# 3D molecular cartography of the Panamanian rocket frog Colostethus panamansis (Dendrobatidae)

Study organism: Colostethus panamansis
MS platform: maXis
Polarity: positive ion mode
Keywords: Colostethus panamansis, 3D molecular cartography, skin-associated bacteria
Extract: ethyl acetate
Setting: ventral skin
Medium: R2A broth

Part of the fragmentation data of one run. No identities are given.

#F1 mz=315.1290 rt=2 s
strong (>30%): 105.034 149.059
medium (5-30%): 106.040 150.062 228.250
weak (<5%): 105.012 149.086 173.012 177.896 204.934 205.193 212.937 218.866 221.193 240.956 255.874 297.868 307.822

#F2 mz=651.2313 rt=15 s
strong (>30%): 337.105 338.105
medium (5-30%): 200.246 339.113 373.847 427.752 477.993 546.723 584.129 602.000 622.028 623.032

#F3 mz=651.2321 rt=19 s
strong (>30%): 337.105
medium (5-30%): 338.104 622.024 623.038
weak (<5%): 161.128 232.069 263.954 337.042 412.966 413.975 429.834 477.419 478.900 603.034 609.317 615.810

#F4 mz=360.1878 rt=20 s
strong (>30%): 105.035 163.077
medium (5-30%): 105.014 106.036 149.059 164.079 165.073 219.019 230.865 261.060 292.904 331.201
weak (<5%): 233.812 248.911 344.844

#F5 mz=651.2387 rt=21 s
strong (>30%): 337.103
medium (5-30%): 338.106 622.021
weak (<5%): 466.846 471.199 506.700 541.008 555.695 583.741 623.030

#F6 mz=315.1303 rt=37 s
strong (>30%): 105.035 149.059
medium (5-30%): 150.063
weak (<5%): 105.057 112.960 119.093 187.111 211.870 216.076 231.907 254.028 266.992 267.167 294.931 297.083

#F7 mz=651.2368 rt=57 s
strong (>30%): 337.103
medium (5-30%): 338.113 523.101 617.201 622.028
weak (<5%): 308.873 337.060 406.753 495.749 510.676 584.724 600.054 600.778 622.104

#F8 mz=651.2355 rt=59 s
strong (>30%): 337.103
medium (5-30%): 149.055 276.878 290.794 428.405 488.322 489.768 509.782 621.971 622.025 622.083

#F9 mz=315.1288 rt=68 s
strong (>30%): 149.059
medium (5-30%): 105.035 150.060
weak (<5%): 97.936 119.068 210.924 212.965 215.957 226.891 233.223 284.040

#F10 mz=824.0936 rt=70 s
strong (>30%): 203.052 644.008
medium (5-30%): 204.050 645.008
weak (<5%): 159.000 221.059 362.295 448.843 473.404 473.925 508.824 603.716 607.746 622.021 643.090 646.006 647.922 704.633

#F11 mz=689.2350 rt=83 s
strong (>30%): 527.159
medium (5-30%): 353.089 371.878 509.129 528.169 546.801 567.750 622.023
weak (<5%): 259.038 365.100 365.992 385.851 455.308 498.034 529.165 529.821 589.463 625.665

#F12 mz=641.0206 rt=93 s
strong (>30%): 196.095 254.952 411.655 449.868 493.315 527.177 602.018 602.246 627.711

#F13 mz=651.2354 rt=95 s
strong (>30%): 337.103
medium (5-30%): 149.060 283.029 322.876 338.095 338.144 339.116 507.703 546.051 554.778 622.029 623.040
weak (<5%): 539.994

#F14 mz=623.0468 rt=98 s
strong (>30%): 477.990 540.006 558.017
medium (5-30%): 289.943 331.954 351.960 393.972 413.978 415.972 455.989 475.995 478.988 541.010
weak (<5%): 333.949 353.957 457.987

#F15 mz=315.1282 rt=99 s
strong (>30%): 105.034 149.060
medium (5-30%): 149.120 150.066
weak (<5%): 95.053 106.036 153.140 176.941 184.003 210.926 211.007 220.888 275.952

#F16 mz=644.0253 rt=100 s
strong (>30%): 149.063 431.920 507.803 529.827 546.919 602.033 612.685 625.870

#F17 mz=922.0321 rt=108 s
strong (>30%): 243.882 280.941 299.930 305.254 307.839 670.971 752.732 782.769 789.990

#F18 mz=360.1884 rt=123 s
strong (>30%): 105.034 163.074
medium (5-30%): 104.891 106.041 149.059 164.083 206.932 288.796 294.909 308.816 329.004

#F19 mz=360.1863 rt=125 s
strong (>30%): 105.034 163.076
medium (5-30%): 103.987 106.033 121.097 134.959 150.070 163.118 206.848 260.102 327.809 331.867 341.214 342.857

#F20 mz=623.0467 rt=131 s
strong (>30%): 477.989 540.006
medium (5-30%): 287.947 289.943 331.954 351.958 393.971 413.976 415.972 455.987 457.982 475.992 541.012 558.018
weak (<5%): 290.927 329.959 349.963 478.986

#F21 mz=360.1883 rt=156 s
strong (>30%): 105.034 163.075
medium (5-30%): 105.064 135.083 261.847
weak (<5%): 106.039 150.061 164.078 296.823 297.880 314.209 334.917

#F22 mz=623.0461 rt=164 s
strong (>30%): 477.989 540.006 558.016
medium (5-30%): 289.945 331.953 351.959 353.957 393.970 413.976 415.972 455.986 457.982 475.994 541.010 559.022
weak (<5%): 269.937 291.938 352.945

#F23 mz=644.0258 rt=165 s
strong (>30%): 149.058 264.965 480.760 483.786 602.028 641.649

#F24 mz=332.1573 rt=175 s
strong (>30%): 149.060
medium (5-30%): 105.033 150.062
weak (<5%): 105.004 106.040 163.154 179.967 200.964 216.998 227.031 266.907 297.867 311.002 315.141

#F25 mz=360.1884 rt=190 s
strong (>30%): 105.033 163.076
medium (5-30%): 149.059 150.058 164.089 188.842 284.892 286.867 295.192 331.948 343.196

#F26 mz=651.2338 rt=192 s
strong (>30%): 337.103
medium (5-30%): 338.108 434.455 435.817 493.770 540.003 547.785 585.881 587.790 622.034 623.039

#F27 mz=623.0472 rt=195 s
strong (>30%): 477.992 540.009 558.020
medium (5-30%): 269.939 289.943 331.956 351.963 393.972 413.980 415.975 455.990 457.987 475.997 541.011
weak (<5%): 311.947 333.951

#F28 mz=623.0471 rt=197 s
strong (>30%): 477.990 540.006 558.017
medium (5-30%): 269.937 289.944 290.928 331.955 351.959 393.971 413.977 415.973 455.989 457.985 475.995 541.008
weak (<5%): 352.946 373.964

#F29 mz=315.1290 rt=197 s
strong (>30%): 105.034 149.059
medium (5-30%): 106.037 150.062
weak (<5%): 105.060 105.081 130.921 141.996 149.013 152.919 217.023 228.117 245.945 289.169

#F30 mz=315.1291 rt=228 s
strong (>30%): 105.032 149.059
medium (5-30%): 106.034 150.059 261.864 285.926 289.168
weak (<5%): 203.138 234.017 236.912
